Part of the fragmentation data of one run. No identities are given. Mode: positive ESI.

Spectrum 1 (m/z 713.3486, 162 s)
1. 231.0977	1000
2. 232.0999	117
3. 252.0976	105
4. 268.1653	114
5. 325.1507	186
6. 353.1458	131
7. 438.2366	222
8. 455.2610	99
9. 465.2446	222
10. 466.2321	187
11. 483.2561	224
12. 484.2583	131
13. 498.2524	145
14. 713.3452	369

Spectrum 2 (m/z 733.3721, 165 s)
1. 187.1436	172
2. 203.0670	304
3. 228.1345	178
4. 242.1494	232
5. 286.1043	679
6. 299.1718	285
7. 304.1138	1000
8. 305.1184	217
9. 317.1811	366
10. 399.1878	452
11. 417.1980	362
12. 545.2544	442
13. 644.3300	297
14. 645.3267	168

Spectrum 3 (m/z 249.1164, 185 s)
1. 100.9903	402
2. 119.0015	109
3. 139.0506	307
4. 145.0172	992
5. 161.0644	557
6. 163.0272	517
7. 183.0775	325
8. 189.0434	1000
9. 196.0861	107
10. 205.0905	400
11. 207.0533	469
12. 227.1028	516
13. 233.0691	975
14. 249.1164	349

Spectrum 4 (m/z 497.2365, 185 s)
1. 84.0805	34
2. 86.0963	31
3. 110.0693	18
4. 120.0803	51
5. 129.1031	43
6. 136.0752	20
7. 159.0939	18
8. 173.1291	25
9. 197.1275	19
10. 201.1210	23
11. 437.2370	112
12. 438.2356	27
13. 495.2406	976
14. 497.2368	1000

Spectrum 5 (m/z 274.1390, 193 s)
1. 89.0591	336
2. 95.0252	340
3. 131.0280	351
4. 145.0183	1000
5. 146.0245	302
6. 161.0641	309
7. 163.0265	551
8. 175.0637	313
9. 189.0431	928
10. 190.0464	332
11. 207.0538	528
12. 233.0700	981
13. 234.0739	706
14. 252.0856	366

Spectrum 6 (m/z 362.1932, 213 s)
1. 89.0600	302
2. 120.0813	153
3. 129.1013	72
4. 133.0853	189
5. 145.0210	68
6. 165.0700	77
7. 166.0776	134
8. 177.1128	91
9. 201.0463	229
10. 233.0721	89
11. 243.1233	58
12. 331.1764	52
13. 359.6878	75
14. 362.1920	1000

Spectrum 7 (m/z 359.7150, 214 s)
1. 80.0555	652
2. 86.0944	580
3. 120.0831	795
4. 177.1115	514
5. 201.0466	508
6. 207.0538	447
7. 233.0694	1000
8. 341.1956	453

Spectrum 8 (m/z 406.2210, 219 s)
1. 89.0599	106
2. 133.0868	95
3. 134.0904	11
4. 144.0794	19
5. 177.1135	58
6. 196.0884	11
7. 218.0981	15
8. 233.0737	27
9. 277.1010	13
10. 381.6992	14
11. 403.2110	17
12. 403.7121	46
13. 404.2160	13
14. 406.2202	1000

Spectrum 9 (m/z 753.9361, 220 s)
1. 86.0961	49
2. 183.1504	40
3. 200.1402	194
4. 228.1352	209
5. 229.1566	1000
6. 230.1590	113
7. 299.1736	149
8. 342.2398	41
9. 398.2433	53
10. 533.7843	97
11. 534.2854	49
12. 583.3204	111
13. 583.8195	52
14. 669.3237	47

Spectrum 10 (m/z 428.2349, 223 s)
1. 89.0605	88
2. 133.0876	67
3. 144.0772	22
4. 166.0910	13
5. 177.1136	57
6. 189.0464	20
7. 221.1391	15
8. 233.0726	25
9. 251.0825	10
10. 277.0996	12
11. 425.2270	42
12. 425.7276	41
13. 426.2239	10
14. 428.2347	1000

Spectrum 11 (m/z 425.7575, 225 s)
1. 73.0292	226
2. 89.0603	1000
3. 120.0821	749
4. 124.0797	207
5. 131.0710	137
6. 133.0875	600
7. 177.1145	610
8. 191.1072	223
9. 221.1398	153
10. 233.0740	161
11. 277.1023	165
12. 302.1487	137
13. 423.2006	140

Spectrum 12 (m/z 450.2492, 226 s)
1. 89.0605	86
2. 133.0869	64
3. 144.0769	19
4. 177.1141	43
5. 221.1428	16
6. 233.0720	8
7. 240.1168	11
8. 277.0984	9
9. 375.2033	8
10. 425.2231	7
11. 447.2401	46
12. 447.7404	54
13. 448.2420	10
14. 450.2481	1000

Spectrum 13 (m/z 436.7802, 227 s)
1. 73.0287	76
2. 87.0447	70
3. 89.0605	1000
4. 102.0682	81
5. 124.0799	63
6. 131.0715	60
7. 133.0870	814
8. 144.0777	84
9. 176.0839	96
10. 177.1144	442
11. 221.1400	77
12. 240.0787	64
13. 287.1521	60
14. 372.1608	69

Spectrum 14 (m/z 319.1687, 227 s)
1. 106.0650	53
2. 120.0800	43
3. 124.0764	39
4. 132.0830	57
5. 134.0609	199
6. 135.0665	99
7. 148.0770	1000
8. 149.0822	142
9. 166.0878	592
10. 167.0897	68
11. 176.0728	159
12. 194.0833	564
13. 195.0858	48
14. 259.1472	77

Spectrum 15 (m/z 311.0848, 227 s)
1. 92.0501	173
2. 108.0453	388
3. 127.0514	39
4. 141.0544	44
5. 154.0628	106
6. 155.0698	85
7. 156.0128	383
8. 156.0780	1000
9. 157.0814	57
10. 173.0600	84
11. 218.0250	74
12. 230.0823	42
13. 245.1060	100
14. 311.0840	143

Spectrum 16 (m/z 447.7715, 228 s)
1. 73.0291	156
2. 80.0547	104
3. 86.0973	118
4. 87.0462	139
5. 89.0612	740
6. 102.0685	288
7. 120.0830	76
8. 124.0807	240
9. 133.0867	1000
10. 134.0906	70
11. 155.1025	94
12. 177.1142	405
13. 196.0835	95
14. 221.1435	71

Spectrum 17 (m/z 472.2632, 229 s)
1. 89.0605	61
2. 109.1019	28
3. 127.1131	30
4. 133.0877	62
5. 144.0787	31
6. 166.0919	10
7. 177.1140	44
8. 221.1423	11
9. 233.0704	10
10. 277.0987	8
11. 469.2537	56
12. 469.7571	32
13. 470.2556	12
14. 472.2632	1000

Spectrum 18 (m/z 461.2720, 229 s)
1. 73.0295	69
2. 87.0449	78
3. 89.0603	876
4. 102.0681	155
5. 124.0810	106
6. 131.0712	100
7. 133.0872	1000
8. 134.0918	66
9. 144.0786	192
10. 155.1005	79
11. 166.0923	112
12. 177.1139	529
13. 221.1403	134
14. 265.0794	80

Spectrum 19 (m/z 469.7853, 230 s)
1. 89.0607	866
2. 109.1023	424
3. 127.1131	490
4. 133.0873	1000
5. 134.0909	133
6. 144.0782	318
7. 156.0798	135
8. 166.0916	126
9. 177.1146	530
10. 221.1404	135
11. 233.0720	98
12. 262.1325	83
13. 344.1766	622
14. 345.1776	190

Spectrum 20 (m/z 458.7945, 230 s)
1. 80.0556	98
2. 84.0799	56
3. 87.0448	99
4. 89.0606	994
5. 102.0687	154
6. 124.0823	73
7. 133.0872	1000
8. 144.0774	149
9. 166.0893	192
10. 177.1142	335
11. 178.1175	70
12. 221.1402	75
13. 265.0792	144
14. 265.1655	55

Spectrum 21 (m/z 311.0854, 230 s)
1. 92.0503	144
2. 108.0454	364
3. 141.0544	42
4. 154.0623	64
5. 155.0709	86
6. 156.0128	322
7. 156.0786	1000
8. 157.0172	34
9. 157.0805	72
10. 173.0602	107
11. 218.0257	125
12. 230.0815	27
13. 245.1071	120
14. 311.0851	128

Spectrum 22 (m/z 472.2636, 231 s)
1. 89.0604	108
2. 109.1021	94
3. 127.1128	85
4. 133.0869	96
5. 177.1142	43
6. 221.1420	17
7. 233.0732	19
8. 249.1104	18
9. 344.1653	16
10. 345.1776	21
11. 469.2534	59
12. 469.7563	27
13. 470.2568	16
14. 472.2635	1000

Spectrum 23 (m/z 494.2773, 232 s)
1. 89.0605	46
2. 133.0878	53
3. 144.0790	29
4. 166.0923	16
5. 167.1056	10
6. 177.1151	29
7. 220.9753	17
8. 221.1400	9
9. 249.1127	15
10. 267.1243	28
11. 491.2678	36
12. 491.7714	25
13. 492.2679	11
14. 494.2771	1000

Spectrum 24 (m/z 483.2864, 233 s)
1. 87.0448	68
2. 89.0606	806
3. 102.0689	165
4. 124.0813	111
5. 131.0713	56
6. 133.0878	1000
7. 134.0887	56
8. 144.0790	201
9. 146.0958	75
10. 166.0914	68
11. 177.1142	500
12. 221.1409	123
13. 357.0291	83
14. 435.2262	71

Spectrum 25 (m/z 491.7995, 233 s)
1. 89.0606	606
2. 133.0869	1000
3. 144.0781	385
4. 166.0919	178
5. 167.1068	213
6. 177.1141	568
7. 202.9636	211
8. 220.9760	278
9. 221.1408	189
10. 249.1138	316
11. 267.1240	594
12. 268.1279	109
13. 329.0721	104
14. 347.0814	203

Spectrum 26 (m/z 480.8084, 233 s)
1. 87.0459	104
2. 89.0603	1000
3. 102.0684	226
4. 124.0828	133
5. 133.0865	931
6. 144.0795	126
7. 177.1143	491
8. 192.9501	163
9. 210.9613	115
10. 221.1422	163
11. 283.0860	110
12. 301.1028	130
13. 327.0926	108
14. 479.1325	108

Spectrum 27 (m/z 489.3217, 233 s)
1. 89.0605	753
2. 109.1032	194
3. 127.1135	320
4. 133.0880	1000
5. 144.0786	197
6. 166.0918	194
7. 167.1071	361
8. 177.1147	437
9. 202.9644	217
10. 220.9743	355
11. 249.1133	577
12. 267.1249	486
13. 347.0813	262
14. 487.1522	307

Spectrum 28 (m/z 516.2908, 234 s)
1. 89.0611	29
2. 133.0878	40
3. 144.0787	26
4. 166.0914	8
5. 177.1141	28
6. 198.9675	9
7. 221.1412	8
8. 327.0900	7
9. 371.0797	7
10. 513.1841	7
11. 513.2830	29
12. 513.7828	20
13. 514.2841	10
14. 516.2909	1000

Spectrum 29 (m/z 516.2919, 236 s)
1. 89.0611	51
2. 133.0878	57
3. 144.0795	21
4. 166.0930	17
5. 177.1142	34
6. 198.9677	10
7. 221.1410	9
8. 327.0923	8
9. 371.0839	10
10. 513.1820	9
11. 513.2817	25
12. 513.7833	19
13. 514.2875	10
14. 516.2915	1000

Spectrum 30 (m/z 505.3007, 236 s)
1. 87.0463	106
2. 89.0610	870
3. 124.0827	95
4. 133.0881	1000
5. 144.0792	341
6. 155.1024	87
7. 166.0914	121
8. 177.1149	535
9. 199.0992	100
10. 221.1432	137
11. 253.1088	95
12. 281.0768	116
13. 281.1039	139
14. 299.0858	98

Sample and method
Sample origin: Homo sapiens
Instrument: maXis
Preparation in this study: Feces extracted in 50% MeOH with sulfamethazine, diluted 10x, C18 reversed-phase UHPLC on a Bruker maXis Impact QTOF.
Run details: method: C18 RP-UHPLC, Bruker maXis Impact; material: feces; extract: 50% methanol; clinical group: HIV infection with opioid and methamphetamine addiction; treatment: no buffer
Dataset: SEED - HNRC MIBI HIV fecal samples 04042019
